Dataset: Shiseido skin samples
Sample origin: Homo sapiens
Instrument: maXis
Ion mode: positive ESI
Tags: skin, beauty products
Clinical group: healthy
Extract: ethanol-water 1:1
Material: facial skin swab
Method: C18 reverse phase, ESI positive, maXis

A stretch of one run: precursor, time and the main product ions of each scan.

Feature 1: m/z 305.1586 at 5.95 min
91.0526(82)
212.2353(26)
233.2305(8)
247.0789(19)
269.9199(47)
271.9113(41)
279.9276(44)
283.9161(41)
297.8957(36)
300.0712(16)
303.1473(76)
305.1548(999)

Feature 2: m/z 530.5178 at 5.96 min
191.1310(232)
202.1204(285)
227.1290(301)
271.9235(279)
279.1332(335)
290.9238(269)
305.1356(266)
358.2899(298)
359.9095(285)
381.2032(250)
388.3213(250)
395.9759(276)
403.2173(307)
417.0940(388)
424.2478(313)
431.8305(263)
433.4792(238)
474.1198(241)
478.7943(323)
483.7749(379)
507.4937(999)
514.2762(229)

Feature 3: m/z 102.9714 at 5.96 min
84.9603(999)
88.0223(393)
97.0339(327)
100.0337(196)
102.9688(167)

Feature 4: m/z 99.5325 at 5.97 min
88.0237(999)
88.1033(33)
91.0268(87)
93.1228(41)
97.0275(290)

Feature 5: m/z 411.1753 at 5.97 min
225.1542(65)
241.1479(62)
243.1638(112)
259.1617(78)
261.1722(101)
269.1776(27)
275.0798(22)
279.1842(75)
287.1921(121)
288.1888(24)
303.1858(27)
305.2036(50)
306.1999(27)
313.2059(89)
331.2176(314)
332.2238(46)
349.2214(79)
350.2372(30)
393.1604(190)
394.1655(35)
395.1942(31)
411.1741(999)

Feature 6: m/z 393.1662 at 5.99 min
85.0968(159)
149.0216(170)
213.0180(225)
229.0744(172)
241.1509(314)
243.1643(537)
260.1726(159)
262.1771(204)
279.1835(157)
287.1932(201)
297.2352(320)
305.1924(191)
307.2664(426)
321.8620(182)
323.0328(216)
331.2175(999)
336.8591(159)
349.2259(656)
351.0479(193)
372.1785(240)
377.2056(252)
393.1639(632)

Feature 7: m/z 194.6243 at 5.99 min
89.0594(464)
116.9302(257)
136.0856(76)
156.9657(173)
168.9640(219)
176.9807(999)
177.9762(275)

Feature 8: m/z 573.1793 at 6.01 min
89.0732(266)
186.0988(160)
195.1163(146)
207.0475(133)
216.1414(199)
239.1063(210)
308.1626(128)
313.8347(182)
323.8430(142)
343.8781(160)
352.2615(164)
359.8828(137)
399.8230(135)
405.2512(200)
438.7615(135)
487.3346(180)
527.7842(151)
538.1147(173)
570.6843(175)
570.9842(155)
571.3271(190)
573.1724(999)

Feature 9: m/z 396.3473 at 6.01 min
112.9869(98)
132.0682(105)
236.9184(85)
243.1606(136)
261.1659(141)
283.1936(84)
301.2011(288)
307.2632(291)
308.2762(104)
319.2187(185)
324.9607(89)
326.9276(98)
335.0558(87)
363.1480(154)
368.9939(84)
377.1491(88)
377.1972(104)
379.0839(149)
381.1632(876)
390.7917(106)
394.7627(85)
396.3458(999)

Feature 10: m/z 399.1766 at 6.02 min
175.9258(30)
190.9551(37)
225.1505(88)
243.1634(110)
261.1745(103)
283.1932(70)
301.2052(188)
302.2077(45)
307.2540(33)
308.2972(49)
317.2131(33)
319.2317(27)
320.2188(45)
337.2222(55)
363.1504(58)
364.1496(25)
381.1622(627)
382.1646(78)
383.1559(56)
397.2959(26)
397.3508(53)
399.1714(999)

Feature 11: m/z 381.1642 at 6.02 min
85.1041(75)
112.9927(70)
113.1335(67)
190.9515(52)
212.9785(57)
225.1521(73)
243.1647(199)
244.1634(58)
251.0873(52)
259.1566(86)
261.1790(139)
274.8509(64)
283.1946(121)
293.2137(58)
301.2039(470)
302.2128(135)
303.2291(80)
316.3502(66)
319.2157(366)
344.8749(54)
363.1494(121)
381.1610(999)

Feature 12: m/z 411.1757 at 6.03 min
241.1482(92)
243.1672(156)
259.1608(75)
261.1722(158)
272.2211(75)
279.1848(129)
286.0161(108)
287.1940(140)
305.1994(98)
312.2003(82)
313.2040(104)
316.7694(78)
322.9042(128)
331.2122(283)
332.2160(161)
347.2107(83)
350.8876(92)
357.1782(86)
387.1495(85)
396.2027(136)
400.0981(75)
411.1727(999)

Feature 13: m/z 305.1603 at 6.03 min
201.9093(38)
213.2506(39)
217.1178(69)
234.8864(36)
255.0702(59)
261.0634(32)
268.8889(10)
268.9132(35)
287.1984(25)
297.8936(52)
303.1331(11)
303.1639(34)
305.1574(999)

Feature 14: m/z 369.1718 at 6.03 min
99.1139(65)
142.9391(163)
188.0181(69)
189.1159(69)
193.9450(56)
253.0881(81)
273.1363(59)
282.2456(56)
294.2823(51)
296.2923(158)
305.3480(103)
313.2627(57)
314.8819(80)
324.2135(58)
333.1714(70)
334.2442(83)
335.0655(75)
337.8709(56)
345.8567(64)
348.6882(61)
367.2876(120)
369.1677(999)

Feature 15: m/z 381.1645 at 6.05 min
153.9775(106)
187.0851(109)
190.9524(95)
223.0618(77)
223.1373(138)
225.1534(123)
230.9965(81)
241.1461(99)
243.1624(228)
246.8802(93)
250.1060(99)
255.1559(92)
261.1710(183)
283.1919(235)
299.1866(78)
301.2072(480)
305.1314(81)
319.2257(163)
337.2296(89)
338.2301(197)
363.1577(129)
381.1616(999)

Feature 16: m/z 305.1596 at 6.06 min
91.0538(56)
154.0161(48)
163.1454(32)
213.2424(57)
225.1159(61)
232.9000(35)
254.1196(37)
261.8781(44)
270.8584(71)
272.0306(15)
287.1517(42)
288.2423(98)
289.2136(48)
303.1243(52)
303.1784(40)
305.1584(999)

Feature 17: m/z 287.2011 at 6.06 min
133.8839(67)
154.0934(100)
197.1036(79)
200.9249(73)
241.0389(67)
269.9197(76)
275.8963(39)
278.9157(88)
283.2239(93)
285.1955(72)
287.1994(999)

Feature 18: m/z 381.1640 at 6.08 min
171.9338(226)
226.1163(204)
232.8438(217)
241.1508(276)
249.0002(190)
261.1753(204)
263.0843(180)
272.8889(172)
281.1757(192)
282.8805(190)
283.1677(180)
284.8485(217)
301.2031(763)
311.9125(180)
319.2042(167)
329.8951(229)
331.3802(187)
337.2186(157)
348.0227(172)
351.8633(219)
379.3690(221)
381.1664(999)

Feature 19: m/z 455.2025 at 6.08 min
225.1548(88)
241.1545(44)
243.1610(75)
261.1688(141)
269.1815(100)
287.1860(100)
305.2015(48)
331.2154(139)
347.1894(48)
373.2104(92)
375.2422(409)
379.3875(42)
392.8599(44)
407.1513(80)
428.8443(46)
429.1990(43)
433.5120(48)
437.1872(999)
438.1947(241)
439.1902(79)
452.0722(42)
455.1984(528)

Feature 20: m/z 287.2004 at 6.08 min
134.9497(92)
153.0636(80)
177.1779(81)
224.8867(98)
226.1865(52)
230.9308(73)
233.8980(108)
241.2277(22)
248.9520(85)
253.2142(99)
257.1693(117)
279.9275(111)
287.1976(999)

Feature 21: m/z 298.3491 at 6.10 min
139.0754(45)
145.0898(57)
176.1561(69)
187.2318(114)
191.0923(14)
213.1047(79)
214.9025(63)
216.8983(61)
269.9189(63)
270.9438(31)
278.2159(125)
279.2296(60)
280.9365(46)
282.2387(42)
296.2908(83)
298.3452(999)

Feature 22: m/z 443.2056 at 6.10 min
158.9621(23)
189.0479(24)
222.9717(30)
240.9807(29)
277.0109(28)
350.8893(33)
365.1426(39)
379.2363(25)
383.1542(43)
385.1384(23)
401.1604(40)
403.1693(25)
408.2512(28)
419.1749(153)
420.1814(42)
423.1668(38)
437.1890(165)
438.1965(73)
439.1916(38)
440.1617(30)
441.1733(34)
443.2039(999)

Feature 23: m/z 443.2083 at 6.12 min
253.9168(47)
262.9166(37)
293.1347(33)
305.8784(33)
363.3142(136)
365.1447(64)
366.1537(32)
383.1534(39)
398.0991(39)
401.1710(108)
419.1773(434)
420.1798(104)
421.8572(38)
424.1938(65)
437.1497(38)
437.1917(311)
438.1873(51)
439.1819(65)
439.2088(55)
441.0137(32)
441.1851(90)
443.2067(999)

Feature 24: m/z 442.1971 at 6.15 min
133.0929(90)
195.1251(115)
241.9865(56)
272.9155(88)
277.0026(141)
363.3110(682)
364.3112(214)
365.1496(158)
381.2388(56)
383.1669(138)
398.8428(73)
401.1664(462)
401.4150(59)
414.9972(64)
419.1754(999)
420.1850(240)
421.1756(77)
423.1724(126)
424.1761(153)
437.1904(860)
438.1862(250)
442.1938(386)

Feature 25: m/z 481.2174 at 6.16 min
225.1536(50)
233.0692(20)
241.1478(23)
243.1663(50)
259.1575(12)
261.1737(25)
262.1752(16)
269.1795(29)
277.1706(14)
279.1864(26)
287.1814(31)
305.1988(19)
313.2052(19)
331.2137(65)
349.2259(23)
357.2350(24)
375.2424(73)
401.2571(98)
402.2647(12)
419.2669(112)
420.2709(32)
481.2154(999)

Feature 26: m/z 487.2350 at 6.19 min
142.9375(33)
237.0590(35)
240.1611(54)
253.1453(36)
262.9110(36)
266.9611(40)
294.8941(58)
301.9065(39)
303.8935(37)
305.0321(36)
310.9133(34)
314.9465(40)
319.1234(33)
368.8905(40)
374.8631(33)
381.2309(33)
407.2753(94)
407.3395(159)
409.8538(35)
457.8439(37)
484.2798(39)
487.2298(999)

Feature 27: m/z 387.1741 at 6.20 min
159.0293(72)
185.9025(104)
190.9536(255)
208.9667(170)
251.8819(115)
265.8921(87)
274.8989(143)
290.8762(83)
291.9670(88)
310.3079(98)
315.9832(87)
323.8850(90)
334.1337(76)
339.8962(79)
351.1469(131)
357.8677(83)
365.1893(77)
369.1600(999)
370.2703(96)
375.8803(76)
385.2807(110)
387.1710(790)

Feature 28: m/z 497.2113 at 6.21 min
126.9713(32)
162.9906(41)
174.9349(48)
210.9580(47)
228.9731(42)
240.1027(38)
254.9505(72)
257.1087(47)
275.1171(202)
277.1286(39)
290.9708(93)
293.1265(352)
295.1262(47)
303.1133(45)
305.0746(57)
321.1281(42)
321.8545(37)
323.0825(111)
359.1111(52)
385.0827(85)
403.0900(58)
497.2104(999)

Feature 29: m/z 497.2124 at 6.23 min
144.9787(55)
174.9424(76)
210.9594(48)
223.1018(35)
239.0959(75)
241.1106(60)
254.9515(106)
257.1089(61)
259.1188(35)
272.9577(46)
275.1155(267)
290.9651(51)
293.1277(341)
294.1345(50)
303.1051(67)
321.1313(43)
323.0809(177)
367.0728(44)
385.0860(57)
403.0987(97)
479.2064(44)
497.2083(999)

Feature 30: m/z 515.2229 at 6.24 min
174.9413(67)
192.9446(65)
239.0999(100)
241.1027(79)
254.9396(60)
257.1048(214)
275.1164(426)
277.1119(58)
290.9697(284)
293.1261(389)
294.1303(60)
323.0756(77)
341.0954(150)
403.0942(353)
415.2336(66)
428.8658(71)
459.1843(58)
479.1934(134)
497.2076(999)
498.2099(286)
499.2081(95)
515.2181(794)

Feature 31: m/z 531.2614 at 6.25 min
176.8932(30)
226.8937(27)
235.8977(24)
280.9223(25)
284.1323(26)
329.3486(38)
352.9779(26)
378.3159(37)
380.9117(27)
408.8086(30)
411.3109(28)
415.7137(31)
421.1722(29)
424.1717(27)
495.8440(27)
507.5142(58)
516.5112(57)
527.2404(27)
528.3317(26)
529.1758(37)
529.2288(31)
531.2540(999)

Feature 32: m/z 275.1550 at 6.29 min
152.0593(495)
189.0331(57)
212.9281(396)
221.1303(250)
232.1271(245)
248.9341(127)
251.9272(471)
257.2476(240)
266.9557(999)
268.9541(193)
272.3303(118)
273.1675(372)

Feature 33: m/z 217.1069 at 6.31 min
101.0159(56)
155.9179(115)
191.1271(101)
194.9996(42)
206.1163(40)
217.1041(999)

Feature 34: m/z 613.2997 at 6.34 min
233.0703(102)
235.1660(25)
251.0742(34)
254.2125(30)
277.0989(37)
303.1003(26)
350.8592(38)
357.2286(31)
381.3587(27)
401.2600(32)
413.8061(26)
437.8842(29)
445.2837(36)
448.3066(26)
489.3119(104)
490.6900(27)
533.3361(175)
535.3339(34)
578.7944(25)
602.9507(41)
611.3037(26)
613.2936(999)

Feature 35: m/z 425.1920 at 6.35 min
99.0069(33)
174.9376(78)
189.0049(33)
192.9502(82)
210.9556(103)
261.9698(37)
265.1801(34)
291.1551(35)
311.2075(33)
311.8791(37)
313.1665(34)
329.1971(35)
357.1423(36)
370.8773(36)
389.1641(139)
393.1664(43)
401.1719(35)
407.1761(768)
408.1856(139)
409.1806(44)
411.1806(51)
425.1864(999)

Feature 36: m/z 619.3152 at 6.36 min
95.0544(20)
193.0428(21)
251.0803(18)
267.1043(18)
269.2487(21)
282.2436(19)
368.8724(18)
385.3318(20)
401.2758(19)
429.3348(21)
433.4016(19)
455.3527(18)
468.8311(28)
495.3209(18)
496.0448(25)
499.3596(120)
500.3491(26)
501.3675(19)
507.3164(18)
540.4160(26)
616.3696(20)
619.3082(999)

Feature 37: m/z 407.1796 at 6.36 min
174.9358(248)
192.9487(72)
194.1522(62)
205.9213(82)
210.9584(86)
223.9275(72)
228.9689(109)
242.9364(97)
282.1682(77)
293.1767(171)
315.8486(111)
320.9095(69)
335.8273(66)
343.1876(81)
358.3597(98)
370.8843(63)
376.3730(64)
389.1668(245)
390.8788(74)
398.0344(66)
405.2942(63)
407.1751(999)

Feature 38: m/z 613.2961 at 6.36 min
101.0598(60)
117.0980(76)
183.0806(80)
251.0840(74)
293.1149(64)
357.2343(73)
360.2844(74)
420.3269(64)
423.9687(77)
452.7862(64)
468.3471(89)
487.7776(62)
489.3088(98)
497.8201(62)
533.3391(205)
550.7968(82)
557.4611(73)
557.8065(64)
611.3836(66)
611.4532(71)
611.5242(63)
613.2896(999)

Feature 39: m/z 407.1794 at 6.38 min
83.0494(313)
174.9425(391)
192.9500(930)
195.0809(371)
205.9262(344)
210.9585(999)
214.9277(319)
233.8983(453)
241.9417(467)
257.1573(247)
299.1865(244)
308.9023(258)
314.8372(556)
333.2055(251)
342.9809(333)
368.8708(450)
372.8806(254)
388.0257(553)
389.1761(525)
393.8096(295)
394.1583(326)
405.3769(288)

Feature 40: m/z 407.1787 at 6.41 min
89.0605(139)
174.9362(134)
188.9071(189)
192.9459(176)
207.0649(183)
210.9548(219)
215.9137(137)
232.9366(264)
233.8782(166)
295.3149(152)
298.8857(144)
336.8600(147)
339.1641(140)
350.8587(219)
370.8664(144)
377.0196(137)
386.8857(188)
387.2023(139)
388.9151(137)
389.3768(142)
405.1750(166)
407.1819(999)

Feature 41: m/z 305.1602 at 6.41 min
138.1359(75)
205.0015(73)
211.2125(73)
212.2114(28)
218.1041(35)
227.0358(65)
243.8671(23)
264.9162(53)
268.8751(62)
285.2435(95)
286.2552(61)
287.2471(53)
289.1569(51)
293.1383(57)
302.7788(10)
303.1531(50)
303.1922(56)
305.1592(999)

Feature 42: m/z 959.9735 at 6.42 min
175.9935(137)
263.2435(87)
389.1219(110)
494.2950(136)
563.2062(91)
629.1908(90)
650.7219(119)
669.1123(98)
692.3701(139)
715.3067(147)
777.5662(90)
817.1304(114)
824.8452(86)
828.3107(110)
874.8137(116)
880.9272(119)
924.5757(96)
926.9229(91)
928.5658(86)
941.5986(111)
951.0560(149)
959.9614(999)

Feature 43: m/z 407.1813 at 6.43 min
167.0601(343)
200.1570(234)
241.9424(999)
242.9397(511)
258.1681(336)
265.8329(254)
267.1824(241)
286.1376(237)
286.8200(250)
294.1882(237)
303.1232(267)
309.0816(277)
311.0706(293)
312.8329(379)
318.8636(290)
324.2007(280)
357.8611(310)
361.3694(300)
363.2287(373)
375.7176(310)
386.8835(336)
407.1823(376)

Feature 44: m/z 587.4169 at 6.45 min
121.1002(83)
133.0831(65)
233.0722(80)
251.0728(65)
252.0146(62)
257.2465(95)
277.0983(75)
337.1730(106)
343.3238(94)
358.2367(72)
382.8504(66)
386.9013(74)
458.3640(75)
476.1620(66)
542.2885(82)
564.3332(74)
566.0790(77)
574.0829(71)
585.4039(79)
585.7968(64)
585.8686(125)
587.4092(999)

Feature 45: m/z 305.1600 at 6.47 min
173.0061(81)
191.1429(17)
194.9341(49)
196.8490(13)
212.2145(57)
249.0787(10)
250.1179(73)
250.2676(73)
264.1928(12)
287.0408(32)
297.8911(33)
305.1579(999)

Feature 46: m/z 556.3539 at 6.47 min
99.1254(73)
262.1216(82)
341.2001(67)
357.7930(103)
359.2625(64)
370.8461(60)
383.8202(80)
385.1894(61)
411.7780(70)
418.8643(61)
428.8841(60)
447.2357(87)
466.8643(60)
469.8504(68)
494.7867(68)
497.7893(70)
513.3191(60)
553.3442(116)
553.8529(152)
554.3573(65)
554.4333(68)
556.3509(999)

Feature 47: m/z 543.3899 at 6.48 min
89.0625(326)
133.0849(344)
177.1085(546)
184.1028(468)
225.0711(326)
233.0750(404)
243.0751(378)
251.0836(835)
256.2299(340)
272.8905(490)
321.9231(415)
345.8222(382)
365.1430(471)
383.3775(348)
428.8497(517)
507.5044(614)
517.7905(576)
520.8137(539)
521.2858(374)
521.3162(550)
541.3301(632)
543.3894(999)

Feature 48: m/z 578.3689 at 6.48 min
133.0834(282)
163.0790(253)
221.1463(290)
221.2216(268)
237.8689(265)
347.3556(233)
347.9076(236)
351.8239(233)
359.1768(273)
398.7924(359)
420.8656(324)
428.9482(319)
436.8397(216)
457.3239(273)
495.7894(253)
498.2964(230)
499.5241(239)
499.6817(236)
562.6245(219)
575.4097(922)
576.4123(999)
578.3656(427)

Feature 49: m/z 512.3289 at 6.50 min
113.0603(60)
133.0877(80)
171.0788(40)
172.9698(37)
269.2441(35)
272.8791(34)
303.0774(37)
324.3616(42)
329.9778(35)
383.3412(40)
458.9524(43)
480.2612(46)
495.3700(34)
499.0008(34)
501.8541(51)
507.4887(88)
508.5451(54)
509.3156(162)
509.8302(57)
510.3126(113)
510.3597(48)
512.3229(999)

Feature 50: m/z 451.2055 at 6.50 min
222.9689(103)
251.0925(45)
251.1489(44)
277.0097(62)
278.0159(31)
288.1614(42)
349.9022(37)
357.8578(38)
360.3716(40)
370.9388(38)
379.1599(169)
397.1728(69)
404.0492(51)
415.1743(178)
417.7839(34)
433.1948(834)
433.2425(44)
434.1971(289)
435.1728(40)
435.1974(46)
444.0947(40)
451.2025(999)

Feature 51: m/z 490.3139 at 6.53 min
109.1010(225)
133.0844(146)
191.1510(160)
214.9202(173)
265.1395(180)
277.0916(254)
283.1569(513)
283.3415(215)
301.1649(777)
320.8744(152)
330.9049(143)
350.3507(180)
414.1039(143)
432.2603(139)
459.2939(136)
479.8163(137)
487.3232(169)
487.3654(699)
487.4286(169)
487.7966(134)
488.3656(525)
490.3132(999)

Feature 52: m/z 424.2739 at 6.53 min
81.0702(29)
89.0603(86)
131.0692(32)
177.1118(28)
199.0956(35)
233.0689(48)
243.1596(30)
251.1171(26)
265.8745(27)
308.9034(27)
325.2641(28)
333.2038(31)
379.8674(30)
380.8906(26)
382.9847(26)
397.1793(27)
418.2226(32)
421.2006(37)
421.2627(33)
421.7647(206)
422.2676(99)
424.2738(999)

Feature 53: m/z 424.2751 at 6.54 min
90.0629(66)
117.0916(40)
164.0845(44)
225.0651(38)
239.1426(29)
266.9588(34)
273.1275(42)
320.2142(30)
347.1702(30)
360.8569(28)
360.8859(32)
379.1606(36)
386.1674(47)
397.1759(32)
399.8520(31)
400.2537(30)
408.7556(31)
418.2851(49)
421.2603(89)
421.7644(137)
422.2749(68)
424.2730(999)

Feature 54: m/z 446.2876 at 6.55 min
133.0844(132)
177.1271(126)
271.9306(227)
275.2291(108)
280.9270(178)
303.8857(131)
314.0595(92)
332.3813(171)
340.3554(146)
349.8491(106)
398.4286(98)
422.2184(114)
427.0008(166)
430.8362(107)
435.6955(110)
443.3380(265)
443.4134(94)
443.7805(140)
444.2402(94)
444.3410(182)
444.3920(102)
446.2836(999)

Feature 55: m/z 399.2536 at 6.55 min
89.0599(70)
143.0838(41)
155.1009(42)
189.0423(59)
205.0898(36)
217.9018(43)
233.0499(44)
307.6717(37)
309.2760(305)
310.2775(70)
310.9179(45)
310.9485(59)
315.1625(40)
315.6616(40)
324.3204(38)
325.1220(40)
330.8856(43)
354.8387(38)
355.7252(66)
377.2357(150)
384.1782(44)
399.2498(999)

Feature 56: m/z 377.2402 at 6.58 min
133.0877(43)
155.0656(40)
161.0660(41)
197.1032(46)
207.0492(41)
233.0680(48)
252.0800(43)
263.0797(68)
271.1285(45)
297.8299(41)
306.9106(50)
312.8730(52)
314.8549(45)
316.8445(45)
328.3846(52)
355.2186(95)
355.7342(61)
357.2303(55)
359.8653(51)
362.0473(59)
362.1595(45)
377.2382(999)

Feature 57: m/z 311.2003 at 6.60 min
163.0247(13)
183.0752(29)
189.0448(41)
196.0851(16)
205.0940(20)
207.0533(17)
227.0838(14)
227.1118(26)
233.0659(50)
241.9441(18)
251.0789(61)
252.0961(18)
259.0935(19)
267.1714(25)
269.1757(19)
277.0958(47)
278.1006(18)
289.1849(120)
296.1135(20)
297.8941(18)
303.1119(13)
311.1978(999)

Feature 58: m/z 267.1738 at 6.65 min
161.0634(22)
162.0941(7)
182.0715(18)
183.0788(120)
189.0426(13)
194.9116(34)
207.0609(14)
208.0563(19)
223.1140(12)
225.9271(14)
233.0661(17)
237.0571(16)
245.1008(14)
247.0066(10)
247.0824(10)
248.9541(15)
249.0612(15)
250.9397(9)
251.0760(21)
252.0817(16)
254.9513(15)
267.1728(999)

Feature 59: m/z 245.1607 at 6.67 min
104.1087(23)
161.0654(300)
167.0217(52)
177.0941(55)
186.1027(35)
188.9714(39)
189.0441(40)
193.1143(51)
193.1937(51)
195.2117(42)
197.0717(53)
205.1137(47)
223.1423(122)
224.1525(63)
225.0615(68)
232.0528(42)
233.0802(31)
233.1530(82)
237.2296(50)
245.1589(999)

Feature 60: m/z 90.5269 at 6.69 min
79.0043(559)
79.1451(215)
88.0223(999)
88.5249(660)
